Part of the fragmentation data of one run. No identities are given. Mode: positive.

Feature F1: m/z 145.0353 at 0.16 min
LOW ABUNDANCE, <5%: 97.0076 | LESS ABUNDANT, 5-30%: 102.9703 120.9810 121.9663 99.0441 | ABUNDANT, >30%: 84.9599 122.0194

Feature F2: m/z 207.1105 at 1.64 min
LESS ABUNDANT, 5-30%: 207.1107 84.9600 184.9692 143.9970 125.9862 | ABUNDANT, >30%: 162.0551

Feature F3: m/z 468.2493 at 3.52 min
LESS ABUNDANT, 5-30%: 468.2500 343.1659 285.1596 345.1774 | ABUNDANT, >30%: 344.1736

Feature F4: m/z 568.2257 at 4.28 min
LESS ABUNDANT, 5-30%: 509.1884 545.2064 528.2021 412.2231 430.2335 448.2465 86.0966 491.1778 | ABUNDANT, >30%: 527.1993 411.2212 429.2314 447.2427 393.2101

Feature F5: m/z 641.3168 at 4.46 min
LOW ABUNDANCE, <5%: 284.1512 70.0654 166.0869 124.0757 | LESS ABUNDANT, 5-30%: 431.1839 329.1496 206.0816 86.0964 180.1015 328.1425 302.1581 430.1700 401.1704 162.0913 289.1548 303.1698 413.1724 126.0913 | ABUNDANT, >30%: 301.1544 429.1664

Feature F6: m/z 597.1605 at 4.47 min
LOW ABUNDANCE, <5%: 241.0501 159.1169 209.1326 191.0341 199.1487 | LESS ABUNDANT, 5-30%: 462.2677 126.0222 329.0649 337.2525 463.2713 505.1133 463.0994 341.0671 208.0632 153.0185 464.2793 227.1432 86.0968 338.2578 319.2424 473.0899 346.1842 | ABUNDANT, >30%: 462.0949 137.0599 315.0858

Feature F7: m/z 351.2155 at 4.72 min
LESS ABUNDANT, 5-30%: 333.2054 241.1949 81.0700 277.2635 95.0860 133.1013 269.1915 107.0855 121.1011 135.1172 93.0701 139.0755 119.0855 67.0546 147.1175 125.0973 105.0703 159.1164 179.1062 69.0701 205.2441 107.0495 205.1216 97.1011 278.2731 | ABUNDANT, >30%: 351.2146 287.1997

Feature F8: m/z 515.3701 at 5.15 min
LESS ABUNDANT, 5-30%: 126.0219 121.1012 69.0700 109.1015 161.1017 81.0701 93.0698 | ABUNDANT, >30%: 515.3682

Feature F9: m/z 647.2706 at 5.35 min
LOW ABUNDANCE, <5%: 148.0761 | LESS ABUNDANT, 5-30%: 115.0389 255.1131 300.1428 441.1646 327.1344 190.0864 301.1178 443.1811 271.1443 205.0977 647.2711 | ABUNDANT, >30%: 299.1386

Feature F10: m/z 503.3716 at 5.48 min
LOW ABUNDANCE, <5%: 161.1340 | LESS ABUNDANT, 5-30%: 119.0857 147.1174 148.0043 81.0701 121.1017 187.1481 313.7650 129.0218 90.9767 93.0699 109.1012 151.0480 171.1167 | ABUNDANT, >30%: 503.3788

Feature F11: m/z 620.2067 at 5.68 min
LOW ABUNDANCE, <5%: 57.9834 | LESS ABUNDANT, 5-30%: 561.1940 140.0688 521.2747 360.2467 485.2527 166.1018 126.0233 | ABUNDANT, >30%: 620.2090 162.1128 148.0041

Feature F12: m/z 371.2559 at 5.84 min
LOW ABUNDANCE, <5%: 131.0857 | LESS ABUNDANT, 5-30%: 105.0700 84.0809 274.1346 364.6931 109.1014 95.0858 121.1006 149.0953 81.0701 133.1018 | ABUNDANT, >30%: 371.2536

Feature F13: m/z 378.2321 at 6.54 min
LESS ABUNDANT, 5-30%: 243.0900 338.2087 261.1009 | ABUNDANT, >30%: 337.2050 355.2159 319.1938

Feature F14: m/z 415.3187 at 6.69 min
LESS ABUNDANT, 5-30%: 95.0858 126.0220 81.0701 147.0768 165.0909 396.3026 326.2706 121.1005 107.0856 154.8803 90.0548 123.1167 84.0808 86.0686 | ABUNDANT, >30%: 415.3195

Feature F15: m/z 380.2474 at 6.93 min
LOW ABUNDANCE, <5%: 80.9480 | LESS ABUNDANT, 5-30%: 340.2243 358.2347 375.2418 | ABUNDANT, >30%: 339.2212 357.2317 321.2097

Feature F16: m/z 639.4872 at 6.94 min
LESS ABUNDANT, 5-30%: 639.4879 340.2245 358.2346 375.2419 | ABUNDANT, >30%: 339.2212 357.2317 321.2101

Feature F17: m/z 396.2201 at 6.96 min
LOW ABUNDANCE, <5%: 333.1509 | LESS ABUNDANT, 5-30%: 112.9998 169.0262 338.1861 356.1970 336.1817 378.2095 | ABUNDANT, >30%: 337.1822 355.1935 335.1665

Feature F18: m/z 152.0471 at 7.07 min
LOW ABUNDANCE, <5%: 113.9637 59.0735 | LESS ABUNDANT, 5-30%: 111.0203 115.9642 100.0143 133.9747 152.0473 89.0021 88.0231 87.0042 138.9802 98.0073 78.9990 112.0179 | ABUNDANT, >30%: 88.0043 97.0096

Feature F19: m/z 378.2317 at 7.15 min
LOW ABUNDANCE, <5%: 338.2089 | LESS ABUNDANT, 5-30%: 373.2258 356.2197 343.2231 | ABUNDANT, >30%: 355.2160 337.2049

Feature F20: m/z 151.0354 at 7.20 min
LOW ABUNDANCE, <5%: 106.0148 59.0734 96.0095 118.0350 | LESS ABUNDANT, 5-30%: 111.0204 115.9642 128.0192 133.9747 113.9636 138.9802 100.0247 131.9743 78.9992 146.0299 105.0034 | ABUNDANT, >30%: 88.0043 97.0097 87.0042

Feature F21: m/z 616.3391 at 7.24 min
LESS ABUNDANT, 5-30%: 345.2383 140.0684 598.3365 493.2799 344.0894 343.9829 439.4989 115.1029 280.0852 | ABUNDANT, >30%: 616.3394 297.0928

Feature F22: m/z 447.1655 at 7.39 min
LOW ABUNDANCE, <5%: 66.9953 89.9802 | LESS ABUNDANT, 5-30%: 373.6567 313.9862 | ABUNDANT, >30%: 149.0963 317.2070 162.0222

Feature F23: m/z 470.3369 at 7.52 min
LOW ABUNDANCE, <5%: 213.0891 | LESS ABUNDANT, 5-30%: 70.0655 407.3643 322.2803 456.2749 | ABUNDANT, >30%: 470.3379 321.2767

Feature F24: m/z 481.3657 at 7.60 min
LOW ABUNDANCE, <5%: 331.1957 133.0870 126.0219 58.9888 89.0601 111.0434 59.0856 51.9333 | LESS ABUNDANT, 5-30%: 90.9767 | ABUNDANT, >30%: 481.3658

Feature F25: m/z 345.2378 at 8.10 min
LOW ABUNDANCE, <5%: 62.9824 129.9876 57.0705 57.9558 209.2431 87.0207 64.9711 | LESS ABUNDANT, 5-30%: 90.9768 | ABUNDANT, >30%: 345.2383

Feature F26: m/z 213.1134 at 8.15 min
LOW ABUNDANCE, <5%: 154.1210 131.9296 76.0163 88.9520 72.0547 77.9908 | LESS ABUNDANT, 5-30%: 149.9408 | ABUNDANT, >30%: 213.1136 88.0756

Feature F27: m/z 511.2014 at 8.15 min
LESS ABUNDANT, 5-30%: 90.9767 376.2318 | ABUNDANT, >30%: 375.2274

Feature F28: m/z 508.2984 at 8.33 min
LOW ABUNDANCE, <5%: 97.8906 268.2974 74.8737 | LESS ABUNDANT, 5-30%: 90.9767 165.0909 116.9719 441.3180 213.0179 262.1882 171.9899 77.0118 315.7378 | ABUNDANT, >30%: 373.2328 440.3102 119.0081 190.0013

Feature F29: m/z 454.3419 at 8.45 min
LOW ABUNDANCE, <5%: 305.2808 386.4064 93.0408 305.0640 246.9393 | LESS ABUNDANT, 5-30%: 172.0504 90.9770 | ABUNDANT, >30%: 454.3419

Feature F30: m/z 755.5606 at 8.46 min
LESS ABUNDANT, 5-30%: 480.2784 355.2648 400.4163 81.0699 145.1911 | ABUNDANT, >30%: 126.0221

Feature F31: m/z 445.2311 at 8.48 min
LESS ABUNDANT, 5-30%: 165.0911 378.2461 | ABUNDANT, >30%: 377.2431

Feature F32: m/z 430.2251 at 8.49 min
LOW ABUNDANCE, <5%: 170.9950 185.0115 166.0863 140.9851 209.0105 | LESS ABUNDANT, 5-30%: 189.0057 181.0526 235.0996 169.0156 233.0834 149.0964 186.9901 174.9896 311.2940 195.0680 229.0363 167.0373 157.0162 | ABUNDANT, >30%: 90.9767 158.9641 211.0266 226.9517

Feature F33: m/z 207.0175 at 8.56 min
LOW ABUNDANCE, <5%: 125.9865 | LESS ABUNDANT, 5-30%: 84.9599 124.0871 184.0014 148.0879 166.0980 83.0607 143.9970 165.9910 | ABUNDANT, >30%: 115.9642 165.1137 133.9749

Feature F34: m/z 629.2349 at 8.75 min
LESS ABUNDANT, 5-30%: 332.1059 | ABUNDANT, >30%: 331.1028 343.1029

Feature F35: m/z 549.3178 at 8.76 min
LESS ABUNDANT, 5-30%: 90.9768 129.9869 432.4979 182.1319 223.0317 86.8670 65.0563 | ABUNDANT, >30%: 549.3185

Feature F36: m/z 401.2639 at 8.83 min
LOW ABUNDANCE, <5%: 90.9766 62.9821 | LESS ABUNDANT, 5-30%: 129.9877 299.1951 | ABUNDANT, >30%: 147.0393 401.2642

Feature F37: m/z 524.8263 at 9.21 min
LESS ABUNDANT, 5-30%: 320.8643 104.9465 140.0713 80.9480 | ABUNDANT, >30%: 184.8892 252.8763

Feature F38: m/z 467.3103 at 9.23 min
LESS ABUNDANT, 5-30%: 407.2912 | ABUNDANT, >30%: 104.9924 467.3110

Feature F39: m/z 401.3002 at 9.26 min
LOW ABUNDANCE, <5%: 90.9768 158.9644 265.9621 197.9760 273.2856 82.9369 57.9629 51.9344 | LESS ABUNDANT, 5-30%: 129.9878 62.9821 | ABUNDANT, >30%: 401.3007

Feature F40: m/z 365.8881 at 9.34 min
LOW ABUNDANCE, <5%: 331.0657 64.0034 | LESS ABUNDANT, 5-30%: 90.9765 184.8890 197.9761 278.8105 | ABUNDANT, >30%: 129.9876 62.9821

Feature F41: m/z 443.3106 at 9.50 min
LOW ABUNDANCE, <5%: 214.0480 86.9874 | LESS ABUNDANT, 5-30%: 104.9923 107.9668 90.9767 401.2996 119.0084 | ABUNDANT, >30%: 133.0238 443.3104
